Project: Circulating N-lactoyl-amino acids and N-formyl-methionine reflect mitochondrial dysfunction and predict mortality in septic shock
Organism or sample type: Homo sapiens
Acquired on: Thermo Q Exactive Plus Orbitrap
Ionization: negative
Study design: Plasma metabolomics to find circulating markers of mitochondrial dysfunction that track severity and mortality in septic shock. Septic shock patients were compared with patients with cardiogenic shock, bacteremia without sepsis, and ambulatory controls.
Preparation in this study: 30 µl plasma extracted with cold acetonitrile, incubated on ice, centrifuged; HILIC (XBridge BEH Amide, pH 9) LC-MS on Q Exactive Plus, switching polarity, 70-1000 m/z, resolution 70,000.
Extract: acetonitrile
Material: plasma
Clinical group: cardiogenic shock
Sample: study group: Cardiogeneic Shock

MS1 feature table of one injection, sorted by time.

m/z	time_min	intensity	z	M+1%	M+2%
379.091	2.90	2.1e5	1	22	-
179.048	2.90	1.2e5	-	-	-
117.052	2.90	1.1e5	-	-	-
277.976	2.90	1.1e5	-	-	-
117.013	2.90	9.0e4	-	-	-
650.350	2.90	3.8e4	-	-	-
119.068	2.90	3.7e4	-	-	-
310.031	2.90	3.2e4	-	-	-
147.066	2.92	3.0e5	-	-	-
125.024	2.92	1.1e5	-	-	-
90.022	2.92	9.3e4	-	-	-
506.265	2.92	8.0e4	-	-	-
217.089	2.92	7.8e4	-	-	-
171.020	2.92	3.2e4	-	-	-
87.013	2.94	6.3e4	-	-	-
117.062	2.94	5.5e4	-	-	-
149.082	2.97	1.5e5	-	-	-
154.000	2.97	1.2e5	-	-	-
649.347	2.97	8.2e4	-	-	-
463.147	2.97	5.9e4	-	-	-
199.059	2.97	5.5e4	-	-	-
206.104	2.97	4.6e4	-	-	-
460.148	2.97	3.8e4	-	-	-
242.985	2.97	3.6e4	-	-	-
239.060	2.97	3.2e4	-	-	-
533.285	2.97	3.1e4	-	-	-
151.061	2.99	3.7e5	-	-	-
284.089	2.99	2.4e5	1	11	-
94.005	2.99	3.2e4	-	-	-
200.033	3.01	4.2e5	-	-	-
360.109	3.01	7.2e4	-	-	-
177.974	3.01	6.5e4	-	-	-
320.066	3.01	4.4e4	-	-	-
91.040	3.01	3.6e4	-	-	-
131.071	3.03	6.6e5	-	-	-
149.047	3.03	8.1e4	-	-	-
240.025	3.03	5.5e4	-	-	-
341.110	3.03	5.2e4	-	-	-
261.075	3.03	3.8e4	-	-	-
263.029	3.05	2.6e5	1	10	-
260.054	3.05	1.5e5	-	-	-
159.103	3.05	8.6e4	-	-	-
282.036	3.05	6.7e4	-	-	-
356.099	3.05	6.2e4	-	-	-
106.041	3.05	5.9e4	-	-	-
382.091	3.05	5.0e4	-	-	-
266.028	3.05	4.2e4	-	-	-
153.067	3.05	3.7e4	-	-	-
177.023	3.07	8.3e5	-	-	-
124.002	3.07	2.2e5	-	-	-
216.034	3.07	1.3e5	-	-	-
146.966	3.07	7.4e4	-	-	-
263.054	3.07	5.6e4	-	-	-
203.033	3.07	5.5e4	-	-	-
262.033	3.07	5.1e4	-	-	-
104.026	3.07	4.9e4	-	-	-
201.036	3.07	4.7e4	-	-	-
204.970	3.07	3.7e4	-	-	-
102.010	3.07	3.4e4	-	-	-
141.092	3.09	6.6e5	1	11	-
245.130	3.09	6.5e4	-	-	-
135.012	3.09	4.2e4	-	-	-
422.121	3.11	5.5e5	1	21	-
306.058	3.11	5.1e5	1	9	-
236.010	3.11	4.1e5	1	11	26
92.928	3.11	3.7e5	-	-	-
221.067	3.11	1.3e5	-	-	-
192.990	3.11	9.3e4	-	-	-
344.208	3.11	5.7e4	-	-	-
74.962	3.11	5.0e4	-	-	-
435.089	3.13	1.8e5	-	-	-
239.009	3.13	1.6e5	-	-	-
407.281	3.13	1.2e5	-	-	-
119.947	3.13	1.1e5	-	-	-
241.006	3.13	4.5e4	-	-	-
186.056	3.15	6.4e5	1	13	-
142.066	3.15	3.2e5	-	-	-
135.067	3.15	7.4e4	-	-	-
425.120	3.17	2.5e5	1	26	-
303.083	3.17	2.1e5	-	-	-
177.041	3.17	1.1e5	-	-	-
278.087	3.17	8.4e4	-	-	-
317.066	3.17	7.1e4	-	-	-
134.074	3.17	5.6e4	-	-	-
286.925	3.19	6.2e5	-	-	-
288.922	3.19	5.6e5	-	-	-
154.881	3.19	2.8e5	-	-	-
135.895	3.19	2.8e5	-	-	-
250.949	3.19	2.6e5	-	-	-
170.997	3.19	2.4e5	-	-	-
290.919	3.19	2.2e5	-	-	-
581.241	3.19	2.1e5	1	40	-
201.027	3.19	2.0e5	-	-	-
443.075	3.19	1.9e5	-	-	-
252.946	3.19	1.7e5	-	-	-
92.026	3.19	1.6e5	-	-	-
482.268	3.19	1.6e5	-	-	-
281.106	3.19	1.5e5	-	-	-
211.098	3.19	1.4e5	-	-	-
136.028	3.19	1.2e5	-	-	-
267.135	3.19	1.1e5	-	-	-
140.035	3.19	1.1e5	-	-	-
195.088	3.19	1.1e5	-	-	-
339.050	3.19	9.8e4	-	-	-
692.377	3.19	9.8e4	-	-	-
356.140	3.19	9.0e4	-	-	-
167.837	3.19	7.6e4	-	-	-
337.041	3.19	7.4e4	-	-	-
281.115	3.19	6.6e4	-	-	-
358.137	3.19	6.4e4	-	-	-
378.122	3.19	6.4e4	-	-	-
83.014	3.19	6.2e4	-	-	-
122.036	3.19	6.1e4	-	-	-
244.060	3.19	5.9e4	-	-	-
302.899	3.19	5.5e4	-	-	-
382.260	3.19	4.9e4	-	-	-
118.969	3.19	3.7e4	-	-	-
85.030	3.21	7.2e5	-	-	-
280.037	3.21	6.9e5	-	-	-
294.994	3.21	6.4e5	-	-	-
96.922	3.21	6.2e5	-	-	-
99.009	3.21	5.2e5	-	-	-
236.057	3.21	3.1e5	-	-	-
262.620	3.21	2.7e5	2	41	-
293.998	3.21	1.7e5	-	-	-
247.022	3.21	1.6e5	-	-	-
181.041	3.21	1.3e5	-	-	-
178.038	3.21	1.2e5	-	-	-
142.015	3.21	1.2e5	-	-	-
152.035	3.21	1.1e5	-	-	-
215.015	3.21	1.1e5	-	-	-
245.140	3.21	1.1e5	-	-	-
204.030	3.21	9.3e4	-	-	-
195.051	3.21	9.3e4	-	-	-
324.763	3.21	8.9e4	-	-	-
135.971	3.21	8.6e4	-	-	-
166.861	3.21	8.6e4	-	-	-
178.077	3.21	8.1e4	-	-	-
320.164	3.21	7.9e4	-	-	-
617.217	3.21	7.8e4	-	-	-
70.261	3.21	6.6e4	-	-	-
199.007	3.21	5.6e4	-	-	-
607.348	3.21	4.9e4	-	-	-
171.832	3.21	4.4e4	-	-	-
242.997	3.21	4.3e4	-	-	-
96.970	3.23	7.8e5	-	-	-
152.884	3.23	7.7e5	-	-	-
150.887	3.23	7.6e5	-	-	-
221.030	3.23	5.9e5	1	17	-
277.083	3.23	5.7e5	-	-	-
245.026	3.23	4.2e5	-	-	-
108.902	3.23	4.2e5	-	-	-
210.842	3.23	3.5e5	-	-	-
110.025	3.23	3.1e5	-	-	-
213.017	3.23	2.7e5	-	-	-
281.020	3.23	2.4e5	-	-	-
313.057	3.23	2.4e5	-	-	-
281.023	3.23	2.0e5	-	-	-
282.033	3.23	2.0e5	-	-	-
200.057	3.23	1.5e5	-	-	-
112.091	3.23	1.5e5	-	-	-
219.037	3.23	1.3e5	-	-	-
476.182	3.23	1.3e5	1	42	-
281.190	3.23	1.1e5	-	-	-
329.152	3.23	9.1e4	-	-	-
122.976	3.23	9.1e4	-	-	-
243.075	3.23	8.8e4	-	-	-
169.834	3.23	8.4e4	-	-	-
464.302	3.23	8.4e4	-	-	-
110.036	3.23	8.4e4	-	-	-
243.048	3.23	7.4e4	-	-	-
191.107	3.23	6.9e4	-	-	-
444.261	3.23	6.5e4	-	-	-
228.813	3.23	6.3e4	-	-	-
248.096	3.23	5.3e4	-	-	-
400.692	3.23	4.4e4	-	-	-
136.892	3.25	7.9e5	-	-	-
217.027	3.25	6.7e5	1	12	33
268.801	3.25	5.9e5	-	-	-
144.045	3.25	5.1e5	-	-	-
270.798	3.25	4.3e5	-	-	-
175.025	3.25	3.7e5	-	-	-
179.048	3.25	3.1e5	-	-	-
278.885	3.25	2.9e5	-	-	-
265.061	3.25	2.7e5	-	-	-
110.899	3.25	2.7e5	-	-	-
295.082	3.25	2.4e5	-	-	-
231.028	3.25	2.4e5	-	-	-
284.775	3.25	2.3e5	-	-	-
257.078	3.25	2.2e5	-	-	-
279.019	3.25	2.1e5	-	-	-
326.759	3.25	2.1e5	-	-	-
328.757	3.25	1.7e5	-	-	-
286.772	3.25	1.7e5	-	-	-
279.197	3.25	1.7e5	-	-	-
282.778	3.25	1.6e5	-	-	-
279.064	3.25	1.4e5	-	-	-
77.040	3.25	1.4e5	-	-	-
147.030	3.25	1.4e5	-	-	-
272.796	3.25	1.3e5	-	-	-
132.868	3.25	1.1e5	-	-	-
186.041	3.25	1.1e5	-	-	-
349.034	3.25	1.0e5	-	-	-
386.716	3.25	1.0e5	-	-	-
301.052	3.25	9.8e4	-	-	-
180.969	3.25	9.3e4	-	-	-
257.043	3.25	9.0e4	-	-	-
226.816	3.25	9.0e4	-	-	-
137.892	3.25	8.9e4	-	-	-
439.161	3.25	8.8e4	-	-	-
330.754	3.25	8.6e4	-	-	-
384.718	3.25	8.2e4	-	-	-
383.013	3.25	7.9e4	-	-	-
233.025	3.25	7.7e4	-	-	-
273.008	3.25	7.5e4	-	-	-
197.068	3.25	7.0e4	-	-	-
168.858	3.25	6.8e4	-	-	-
257.176	3.25	6.7e4	-	-	-
262.060	3.25	6.6e4	-	-	-
200.986	3.25	6.6e4	-	-	-
134.897	3.25	6.5e4	-	-	-
140.047	3.25	6.4e4	-	-	-
199.002	3.25	6.3e4	-	-	-
112.896	3.25	6.2e4	-	-	-
82.030	3.25	6.1e4	-	-	-
384.276	3.25	5.2e4	-	-	-
149.987	3.25	4.1e4	-	-	-
161.009	3.27	7.3e5	1	7	-
488.193	3.27	6.4e5	1	24	-
71.014	3.27	5.0e5	-	-	-
193.062	3.27	4.4e5	1	10	-
113.049	3.27	4.0e5	-	-	-
279.098	3.27	4.0e5	1	17	-
266.804	3.27	3.6e5	-	-	-
98.967	3.27	3.4e5	-	-	-
208.845	3.27	3.1e5	-	-	-
526.248	3.27	2.6e5	1	28	-
149.046	3.27	2.3e5	-	-	-
212.839	3.27	2.1e5	-	-	-
167.002	3.27	2.0e5	-	-	-
457.208	3.27	1.9e5	-	-	-
181.059	3.27	1.9e5	-	-	-
211.061	3.27	1.6e5	-	-	-
148.040	3.27	1.6e5	-	-	-
433.236	3.27	1.5e5	-	-	-
132.900	3.27	1.5e5	-	-	-
119.050	3.27	1.5e5	-	-	-
465.249	3.27	1.4e5	-	-	-
257.151	3.27	1.2e5	-	-	-
222.077	3.27	1.1e5	-	-	-
159.030	3.27	9.4e4	-	-	-
132.045	3.27	9.3e4	-	-	-
261.008	3.27	9.0e4	-	-	-
344.731	3.27	8.0e4	-	-	-
173.057	3.27	7.4e4	-	-	-
302.065	3.27	6.9e4	-	-	-
186.077	3.27	6.8e4	-	-	-
639.307	3.27	6.5e4	-	-	-
288.770	3.27	6.5e4	-	-	-
291.075	3.27	6.5e4	-	-	-
172.040	3.27	6.2e4	-	-	-
255.135	3.29	7.1e5	1	14	-
230.013	3.29	3.8e5	-	-	-
479.302	3.29	2.1e5	1	49	-
293.176	3.29	2.1e5	1	26	-
207.088	3.29	1.9e5	-	-	-
158.939	3.29	1.3e5	-	-	-
313.120	3.29	1.3e5	-	-	-
149.025	3.29	1.2e5	-	-	-
515.286	3.29	1.1e5	-	-	-
398.105	3.29	8.5e4	-	-	-
182.046	3.29	7.4e4	-	-	-
342.734	3.29	7.4e4	-	-	-
245.013	3.29	7.1e4	-	-	-
214.837	3.29	5.9e4	-	-	-
137.072	3.29	5.1e4	-	-	-
460.649	3.29	4.6e4	-	-	-
457.236	3.29	4.3e4	-	-	-
174.056	3.29	4.2e4	-	-	-
192.088	3.29	3.9e4	-	-	-
197.032	3.29	3.6e4	-	-	-
190.055	3.31	7.1e5	1	9	7
147.066	3.31	4.2e5	-	-	-
447.094	3.31	3.2e5	1	19	-
188.093	3.31	2.2e5	-	-	-
146.061	3.31	2.1e5	-	-	-
343.995	3.31	1.9e5	-	-	-
177.974	3.31	1.7e5	-	-	-
112.055	3.31	1.6e5	-	-	-
174.964	3.31	1.6e5	-	-	-
261.088	3.31	1.5e5	-	-	-
145.014	3.31	1.5e5	-	-	-
275.036	3.31	1.4e5	-	-	-
112.013	3.31	1.4e5	-	-	-
195.103	3.31	1.3e5	-	-	-
371.105	3.31	1.3e5	-	-	-
329.161	3.31	1.3e5	-	-	-
258.992	3.31	1.2e5	-	-	-
476.194	3.31	1.1e5	-	-	-
112.092	3.31	1.0e5	-	-	-
208.062	3.31	1.0e5	-	-	-
339.109	3.31	9.8e4	-	-	-
300.068	3.31	9.2e4	-	-	-
291.084	3.31	8.9e4	-	-	-
292.071	3.31	8.3e4	-	-	-
309.102	3.31	8.2e4	-	-	-
285.065	3.31	7.7e4	-	-	-
271.041	3.31	7.6e4	-	-	-
175.001	3.31	7.6e4	-	-	-
278.974	3.31	7.4e4	-	-	-
180.067	3.31	7.2e4	-	-	-
311.078	3.31	7.0e4	-	-	-
250.982	3.31	6.9e4	-	-	-
176.961	3.31	6.6e4	-	-	-
495.296	3.31	6.0e4	-	-	-
342.078	3.31	5.3e4	-	-	-
166.835	3.31	4.8e4	-	-	-
273.057	3.31	4.5e4	-	-	-
246.044	3.33	7.6e5	1	9	-
135.045	3.33	6.0e5	1	8	-
190.051	3.33	5.8e5	1	12	-
163.040	3.33	5.3e5	-	-	-
200.035	3.33	3.6e5	-	-	-
315.042	3.33	3.4e5	-	-	-
220.971	3.33	3.3e5	-	-	-
197.046	3.33	2.6e5	-	-	-
443.257	3.33	2.4e5	-	-	-
115.004	3.33	1.8e5	-	-	-
93.010	3.33	1.7e5	-	-	-
134.037	3.33	1.7e5	-	-	-
276.978	3.33	1.6e5	-	-	-
222.968	3.33	1.5e5	-	-	-
172.098	3.33	1.4e5	-	-	-
347.038	3.33	1.3e5	-	-	-
166.984	3.33	1.2e5	-	-	-
220.062	3.33	1.1e5	-	-	-
162.843	3.33	1.0e5	-	-	-
202.032	3.33	1.0e5	-	-	-
107.050	3.33	7.6e4	-	-	-
133.014	3.33	5.9e4	-	-	-
214.997	3.33	5.7e4	-	-	-
240.028	3.33	5.6e4	-	-	-
462.232	3.33	4.6e4	-	-	-
479.110	3.33	4.2e4	-	-	-
208.935	3.35	6.0e5	-	-	-
252.942	3.35	3.3e5	-	-	-
185.022	3.35	2.7e5	-	-	-
210.932	3.35	2.1e5	-	-	-
312.909	3.35	1.6e5	1	23	40
329.923	3.35	8.4e4	-	-	-
251.945	3.35	8.3e4	-	-	-
90.010	3.35	7.2e4	-	-	-
277.090	3.35	6.8e4	-	-	-
209.934	3.35	6.3e4	-	-	-
255.114	3.35	4.7e4	-	-	-
323.054	3.37	4.1e5	1	13	34
330.919	3.37	3.7e5	-	-	-
346.093	3.37	1.6e5	-	-	-
254.939	3.37	1.3e5	-	-	-
509.276	3.37	9.1e4	-	-	-
253.019	3.37	9.1e4	-	-	-
445.254	3.37	6.1e4	-	-	-
348.089	3.37	4.9e4	-	-	-
310.116	3.39	1.1e5	-	-	-
276.932	3.39	8.5e4	-	-	-
367.055	3.39	8.2e4	-	-	-
123.902	3.39	3.4e4	-	-	-
258.921	3.41	2.2e5	-	-	-
312.093	3.41	8.3e4	-	-	-
172.958	3.41	7.2e4	-	-	-
208.119	3.41	4.7e4	-	-	-
305.099	3.41	4.7e4	-	-	-
385.028	3.41	4.0e4	-	-	-
197.808	3.43	6.7e5	-	-	-
160.842	3.43	6.4e5	-	-	-
162.839	3.43	5.9e5	-	-	-
195.811	3.43	4.6e5	-	-	-
245.078	3.43	4.2e5	1	13	-
199.805	3.43	3.1e5	-	-	-
164.836	3.43	1.8e5	-	-	-
162.042	3.43	1.2e5	-	-	-
158.119	3.43	1.0e5	-	-	-
187.019	3.43	9.1e4	-	-	-
282.052	3.43	5.2e4	-	-	-
135.012	3.43	3.4e4	-	-	-
193.013	3.45	2.2e5	-	-	-
97.005	3.45	1.9e5	-	-	-
132.946	3.45	4.7e4	-	-	-
158.034	3.45	4.6e4	-	-	-
114.031	3.47	3.3e5	-	-	-
137.036	3.47	1.3e5	-	-	-
195.011	3.47	7.6e4	-	-	-
140.010	3.47	4.0e4	-	-	-
118.970	3.47	4.0e4	-	-	-
295.052	3.47	3.7e4	-	-	-
293.055	3.49	1.2e5	-	-	-
257.078	3.49	1.1e5	-	-	-
232.925	3.49	5.6e4	-	-	-
248.024	3.49	5.3e4	-	-	-
217.062	3.51	7.3e4	-	-	-
